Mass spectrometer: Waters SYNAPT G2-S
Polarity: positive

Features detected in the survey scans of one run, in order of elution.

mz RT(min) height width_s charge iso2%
463.771 20.57 2.8e2 36 - -
371.838 20.57 2.3e2 36 - -
507.772 20.57 1.9e2 44 - -
365.829 20.57 1.7e2 48 - -
297.835 20.62 5.4e2 87 - -
664.166 20.62 3.9e2 235 - -
468.752 20.62 3.6e2 56 - -
336.862 20.62 3.6e2 180 - -
424.788 20.62 3.5e2 48 - -
334.816 20.62 3.2e2 39 - -
395.797 20.62 3.1e2 72 - -
373.816 20.62 2.5e2 84 - -
260.887 20.62 2.3e2 56 - -
376.856 20.62 2.0e2 44 - -
435.746 20.62 2.0e2 23 - -
397.803 20.62 1.9e2 36 - -
425.824 20.62 1.6e2 95 - -
239.876 20.68 4.6e2 15 - -
245.891 20.68 4.5e2 31 - -
362.922 20.68 4.5e2 36 - -
294.836 20.68 4.2e2 16 - -
552.752 20.68 4.0e2 75 - -
305.868 20.68 3.3e2 64 - -
375.808 20.68 3.0e2 67 - -
411.762 20.68 2.2e2 31 - -
464.743 20.68 1.7e2 36 - -
402.810 20.76 5.3e2 108 - -
392.811 20.76 4.7e2 20 - -
409.787 20.76 4.6e2 35 - -
355.805 20.76 3.4e2 23 - -
445.805 20.76 2.5e2 33 - -
596.706 20.76 2.2e2 31 - -
151.921 20.82 1.2e3 39 - -
201.885 20.82 4.7e2 16 - -
363.866 20.82 4.5e2 28 - -
234.867 20.82 4.4e2 39 - -
270.904 20.82 4.4e2 31 - -
397.792 20.82 3.6e2 67 - -
405.844 20.82 3.2e2 118 - -
317.820 20.82 2.4e2 39 - -
379.791 20.82 2.3e2 72 - -
490.839 20.82 2.2e2 44 - -
252.900 20.82 1.9e2 33 - -
414.801 20.82 1.9e2 31 - -
323.830 20.89 4.6e2 28 - -
428.034 20.89 4.4e2 200 - -
461.774 20.89 3.5e2 28 - -
394.791 20.89 3.2e2 35 - -
417.779 20.89 2.9e2 51 - -
507.748 20.89 2.7e2 31 - -
486.757 20.89 2.4e2 48 - -
263.873 20.89 2.1e2 36 - -
387.829 20.89 2.1e2 36 - -
325.827 20.89 1.5e2 28 - -
295.836 20.95 7.3e2 64 - -
309.859 20.95 3.2e2 36 - -
370.840 20.95 2.6e2 33 - -
353.832 20.95 2.4e2 48 - -
386.804 20.95 2.4e2 61 - -
519.740 20.95 2.3e2 48 - -
266.858 20.95 2.1e2 64 - -
368.838 20.95 2.1e2 20 - -
446.775 20.95 1.8e2 44 - -
240.887 21.03 4.4e2 43 - -
340.836 21.03 3.3e2 36 - -
347.812 21.03 2.9e2 48 - -
324.835 21.03 2.8e2 33 - -
367.801 21.03 2.5e2 100 - -
317.817 21.03 2.5e2 44 - -
284.877 21.03 2.2e2 36 - -
441.792 21.03 2.2e2 28 - -
385.847 21.09 1.1e3 39 - -
290.854 21.09 4.5e2 36 - -
387.802 21.09 2.7e2 64 - -
380.826 21.09 2.6e2 43 - -
367.795 21.09 2.2e2 44 - -
135.003 21.14 4.3e2 44 - -
234.901 21.14 3.9e2 99 - -
270.910 21.14 3.7e2 36 - -
273.890 21.14 3.3e2 52 - -
325.836 21.14 2.6e2 69 - -
332.842 21.14 1.6e2 44 - -
251.900 21.22 3.7e2 64 - -
664.180 21.22 3.2e2 52 - -
381.827 21.22 2.7e2 23 - -
350.827 21.22 2.3e2 44 - -
359.838 21.22 2.3e2 76 - -
467.818 21.22 2.3e2 31 - -
321.878 21.22 2.2e2 48 - -
401.796 21.22 2.0e2 48 - -
201.887 21.28 9.0e2 33 - -
236.938 21.28 6.1e2 75 - -
396.790 21.28 5.5e2 167 - -
309.936 21.28 4.7e2 123 - -
411.755 21.28 3.8e2 80 - -
172.862 21.28 3.4e2 75 - -
407.791 21.28 3.3e2 99 - -
246.889 21.28 3.2e2 59 - -
247.893 21.28 3.1e2 36 - -
385.800 21.28 2.9e2 103 - -
268.874 21.28 2.8e2 44 - -
350.820 21.28 2.6e2 31 - -
293.876 21.28 2.5e2 39 - -
387.809 21.28 2.4e2 24 - -
347.838 21.28 2.4e2 28 - -
434.777 21.28 2.3e2 72 - -
219.859 21.28 2.3e2 48 - -
411.789 21.28 2.1e2 21 - -
412.804 21.28 2.1e2 31 - -
318.852 21.36 6.1e2 36 - -
418.777 21.36 3.4e2 72 - -
405.849 21.36 3.0e2 43 - -
459.763 21.36 2.7e2 44 - -
363.814 21.36 2.2e2 31 - -
262.920 21.36 2.0e2 72 - -
293.107 21.36 1.6e2 44 - -
218.867 21.42 4.8e2 99 - -
325.832 21.42 3.7e2 28 - -
244.911 21.42 3.3e2 33 - -
357.810 21.42 2.4e2 72 - -
351.830 21.42 2.3e2 23 - -
546.733 21.42 2.2e2 24 - -
318.861 21.49 4.0e2 33 - -
439.796 21.49 3.6e2 48 - -
462.770 21.49 2.5e2 28 - -
296.899 21.49 2.5e2 31 - -
323.830 21.49 2.5e2 39 - -
297.904 21.49 1.8e2 39 - -
392.815 21.55 6.6e2 67 - -
477.775 21.55 4.7e2 103 - -
269.914 21.55 4.4e2 44 - -
331.845 21.55 4.1e2 72 - -
381.821 21.55 4.1e2 56 - -
552.747 21.55 3.6e2 171 - -
397.795 21.55 3.1e2 33 - -
444.769 21.55 3.0e2 28 - -
364.824 21.55 2.8e2 124 - -
386.798 21.55 2.4e2 28 - -
408.789 21.55 2.4e2 36 - -
394.784 21.55 2.3e2 31 - -
409.784 21.55 2.2e2 23 - -
313.881 21.61 8.9e2 84 - -
226.901 21.61 5.2e2 36 - -
281.100 21.61 4.8e2 61 - -
196.914 21.61 3.5e2 48 - -
286.917 21.61 3.5e2 67 - -
247.885 21.61 3.3e2 52 - -
429.234 21.61 3.2e2 39 - -
414.273 21.61 3.1e2 36 - -
223.907 21.61 3.0e2 48 - -
173.078 21.61 2.7e2 39 - -
297.831 21.61 2.2e2 23 - -
294.828 21.61 2.0e2 67 - -
299.837 21.61 1.8e2 39 - -
311.839 21.69 4.7e2 15 - -
324.830 21.69 4.4e2 148 - -
371.830 21.69 2.5e2 103 - -
537.782 21.69 2.2e2 31 - -
266.914 21.69 1.8e2 16 - -
376.855 21.69 1.8e2 69 - -
413.767 21.69 1.5e2 44 - -
369.837 21.74 6.1e2 44 - -
402.811 21.74 6.1e2 48 - -
439.790 21.74 4.3e2 151 - -
207.903 21.74 3.2e2 92 - -
188.938 21.74 3.1e2 48 - -
281.865 21.74 3.0e2 36 - -
434.785 21.74 2.9e2 48 - -
231.887 21.74 2.5e2 39 - -
419.815 21.74 2.5e2 31 - -
353.830 21.74 2.0e2 28 - -
461.766 21.74 1.9e2 52 - -
329.875 21.74 1.8e2 31 - -
339.833 21.82 9.4e2 208 - -
136.062 21.82 9.1e2 103 - -
292.894 21.82 4.6e2 28 - -
387.839 21.82 3.5e2 120 - -
413.797 21.82 2.9e2 52 - -
441.294 21.82 2.8e2 80 - -
248.902 21.82 2.4e2 36 - -
280.865 21.82 2.3e2 51 - -
241.883 21.88 5.5e2 103 - -
269.875 21.88 5.2e2 72 - -
391.812 21.88 4.0e2 43 - -
260.886 21.88 3.7e2 64 - -
174.937 21.88 3.2e2 39 - -
453.786 21.88 2.7e2 63 - -
486.759 21.88 1.8e2 24 - -
362.922 21.96 4.7e2 52 - -
412.795 21.96 3.5e2 84 - -
447.809 21.96 2.9e2 79 - -
242.883 21.96 2.5e2 28 - -
337.857 21.96 2.4e2 59 - -
342.839 21.96 2.3e2 100 - -
399.829 21.96 1.7e2 75 - -
456.765 21.96 1.7e2 28 - -
258.885 22.02 6.8e2 87 - -
419.779 22.02 4.4e2 79 - -
235.875 22.02 3.9e2 100 - -
347.856 22.02 3.7e2 39 - -
389.810 22.02 3.4e2 123 - -
304.892 22.02 3.3e2 195 - -
354.868 22.02 3.1e2 23 - -
262.921 22.02 3.1e2 48 - -
251.870 22.02 3.0e2 44 - -
371.808 22.02 2.7e2 36 - -
196.909 22.02 2.6e2 56 - -
287.850 22.02 2.5e2 23 - -
441.791 22.02 2.1e2 39 - -
262.861 22.07 1.0e3 99 - -
209.930 22.07 8.1e2 41 - -
309.864 22.07 6.0e2 48 - -
273.889 22.07 4.5e2 103 - -
325.832 22.07 4.0e2 36 - -
252.908 22.07 3.1e2 31 - -
484.760 22.07 2.9e2 28 - -
323.827 22.07 2.7e2 28 - -
351.834 22.07 2.5e2 28 - -
164.931 22.07 2.2e2 36 - -
418.877 22.07 1.8e2 23 - -
422.860 22.07 1.7e2 23 - -
297.834 22.15 4.9e2 87 - -
429.241 22.15 4.7e2 61 - -
394.790 22.15 3.3e2 49 - -
305.866 22.15 3.2e2 56 - -
321.885 22.15 2.7e2 36 - -
217.893 22.15 2.5e2 20 - -
467.811 22.15 2.4e2 21 - -
242.925 22.15 2.2e2 31 - -
400.806 22.15 2.0e2 28 - -
169.934 22.15 2.0e2 36 - -
331.839 22.15 2.0e2 28 - -
358.842 22.15 1.3e2 23 - -
269.872 22.21 5.2e2 43 - -
247.888 22.21 5.1e2 21 - -
347.816 22.21 5.0e2 100 - -
368.833 22.21 4.0e2 148 - -
268.878 22.21 3.1e2 31 - -
403.809 22.21 2.7e2 36 - -
216.939 22.21 2.4e2 24 - -
100.957 22.21 2.4e2 56 - -
248.880 22.21 2.3e2 76 - -
333.817 22.21 2.2e2 31 - -
296.903 22.29 7.5e2 56 - -
301.849 22.29 4.4e2 31 - -
352.830 22.29 2.7e2 63 - -
302.819 22.29 2.7e2 64 - -
317.816 22.29 1.9e2 39 - -
224.909 22.35 7.7e2 28 - -
379.823 22.35 5.3e2 120 - -
289.859 22.35 4.6e2 28 - -
263.863 22.35 3.9e2 41 - -
397.788 22.35 3.4e2 43 - -
467.792 22.35 3.0e2 207 - -
291.856 22.35 3.0e2 56 - -
273.893 22.35 2.9e2 36 - -
387.804 22.35 2.7e2 44 - -
363.857 22.35 2.4e2 16 - -
363.821 22.35 2.4e2 28 - -
325.869 22.35 2.0e2 39 - -
377.805 22.35 1.5e2 39 - -
311.839 22.42 5.1e2 56 - -
385.806 22.42 3.8e2 71 - -
235.169 22.42 3.3e2 48 - -
457.764 22.42 2.5e2 88 - -
307.042 22.42 2.1e2 44 - -
431.851 22.42 1.9e2 20 - -
296.869 22.42 1.7e2 20 - -
257.886 22.48 7.0e2 97 - -
257.147 22.48 4.8e2 92 - -
314.876 22.48 4.5e2 79 - -
157.897 22.48 4.2e2 36 - -
324.835 22.48 3.5e2 41 - -
367.838 22.48 3.4e2 15 - -
232.891 22.48 3.1e2 28 - -
474.771 22.48 2.7e2 64 - -
397.802 22.48 2.3e2 120 - -
479.746 22.48 1.9e2 28 - -
351.792 22.48 1.4e2 44 - -
151.922 22.54 2.6e3 48 - -
363.863 22.54 5.0e2 20 - -
206.900 22.54 3.8e2 84 - -
345.861 22.54 2.9e2 49 - -
169.907 22.54 2.3e2 44 - -
367.831 22.62 7.4e2 31 - -
269.912 22.62 4.3e2 24 - -
213.889 22.62 3.3e2 72 - -
361.783 22.62 3.3e2 15 - -
552.751 22.62 3.2e2 52 - -
399.808 22.62 3.1e2 56 - -
252.908 22.62 2.3e2 31 - -
152.922 22.62 2.3e2 56 - -
445.839 22.62 2.3e2 41 - -
375.857 22.62 2.2e2 31 - -
430.772 22.62 2.1e2 36 - -
389.778 22.62 2.0e2 31 - -
396.795 22.67 5.6e2 44 - -
309.868 22.67 4.5e2 28 - -
286.883 22.67 3.7e2 89 - -
347.850 22.75 6.8e2 112 - -
295.839 22.75 6.5e2 67 - -
439.789 22.75 4.6e2 16 - -
340.842 22.75 3.1e2 116 - -
284.878 22.75 2.4e2 51 - -
389.819 22.75 2.2e2 21 - -
254.900 22.75 1.9e2 28 - -
546.728 22.75 1.9e2 39 - -
156.889 22.81 6.9e2 20 - -
379.790 22.81 3.3e2 52 - -
434.776 22.81 3.3e2 36 - -
219.861 22.81 3.2e2 64 - -
202.893 22.81 3.0e2 31 - -
409.791 22.81 2.1e2 36 - -
313.881 22.89 6.7e2 31 - -
411.795 22.89 4.2e2 33 - -
362.922 22.89 3.0e2 48 - -
397.836 22.89 2.7e2 43 - -
292.857 22.89 2.5e2 67 - -
477.783 22.89 2.3e2 77 - -
490.845 22.89 1.8e2 35 - -
375.849 22.95 4.0e2 136 - -
391.817 22.95 3.7e2 59 - -
251.869 22.95 3.0e2 31 - -
364.864 22.95 2.3e2 40 - -
341.836 23.00 5.0e2 59 - -
411.759 23.00 3.3e2 44 - -
257.882 23.00 3.3e2 28 - -
355.070 23.00 3.2e2 95 - -
219.057 23.00 3.0e2 76 - -
357.805 23.00 2.8e2 16 - -
229.892 23.00 2.8e2 28 - -
260.889 23.00 2.8e2 23 - -
382.834 23.00 2.7e2 52 - -
262.853 23.00 2.2e2 59 - -
224.912 23.08 1.1e3 107 - -
363.867 23.08 5.0e2 20 - -
347.819 23.08 3.8e2 36 - -
296.836 23.08 2.9e2 63 - -
316.867 23.08 2.8e2 31 - -
319.851 23.08 2.7e2 40 - -
268.875 23.08 2.7e2 36 - -
242.889 23.08 2.5e2 40 - -
266.914 23.08 2.3e2 40 - -
301.845 23.14 6.4e2 84 - -
168.927 23.14 4.0e2 28 - -
386.841 23.14 3.6e2 125 - -
264.864 23.14 3.5e2 56 - -
280.868 23.14 3.2e2 25 - -
198.899 23.14 2.8e2 31 - -
308.859 23.14 2.3e2 39 - -
228.934 23.14 2.1e2 44 - -
331.845 23.22 4.3e2 120 - -
281.861 23.22 3.9e2 143 - -
370.836 23.22 3.8e2 123 - -
263.865 23.22 3.0e2 44 - -
390.815 23.22 3.0e2 20 - -
386.804 23.22 2.9e2 36 - -
464.780 23.22 2.6e2 52 - -
524.745 23.22 1.7e2 44 - -
473.834 23.22 1.6e2 16 - -
275.892 23.28 5.2e2 23 - -
234.866 23.28 4.8e2 23 - -
196.910 23.28 3.9e2 36 - -
269.905 23.28 3.3e2 23 - -
325.866 23.28 2.9e2 36 - -
394.785 23.28 2.4e2 64 - -
453.781 23.28 2.4e2 21 - -
164.929 23.28 1.8e2 31 - -
369.826 23.36 6.8e2 33 - -
235.169 23.36 5.3e2 40 - -
311.836 23.36 4.7e2 67 - -
552.747 23.36 4.5e2 52 - -
309.855 23.36 4.3e2 56 - -
314.847 23.36 4.2e2 59 - -
337.858 23.36 4.0e2 61 - -
321.882 23.36 3.9e2 20 - -
447.806 23.36 3.7e2 79 - -
428.037 23.36 3.6e2 87 - -
276.907 23.36 3.4e2 112 - -
375.813 23.36 2.9e2 48 - -
398.831 23.36 2.4e2 40 - -
385.801 23.36 2.1e2 56 - -
469.754 23.36 2.1e2 36 - -
169.934 23.36 1.9e2 36 - -
348.886 23.41 3.1e2 172 - -
260.884 23.41 3.1e2 48 - -
247.881 23.41 2.8e2 63 - -
194.911 23.41 2.7e2 31 - -
418.770 23.41 2.5e2 48 - -
392.804 23.41 2.4e2 39 - -
252.904 23.41 2.4e2 31 - -
549.732 23.41 1.7e2 39 - -
138.964 23.47 6.7e2 36 - -
257.887 23.47 6.5e2 40 - -
313.885 23.47 5.8e2 28 - -
301.842 23.47 3.8e2 52 - -
297.838 23.47 3.8e2 64 - -
207.905 23.47 3.4e2 64 - -
194.906 23.47 2.5e2 76 - -
541.717 23.47 2.2e2 28 - -
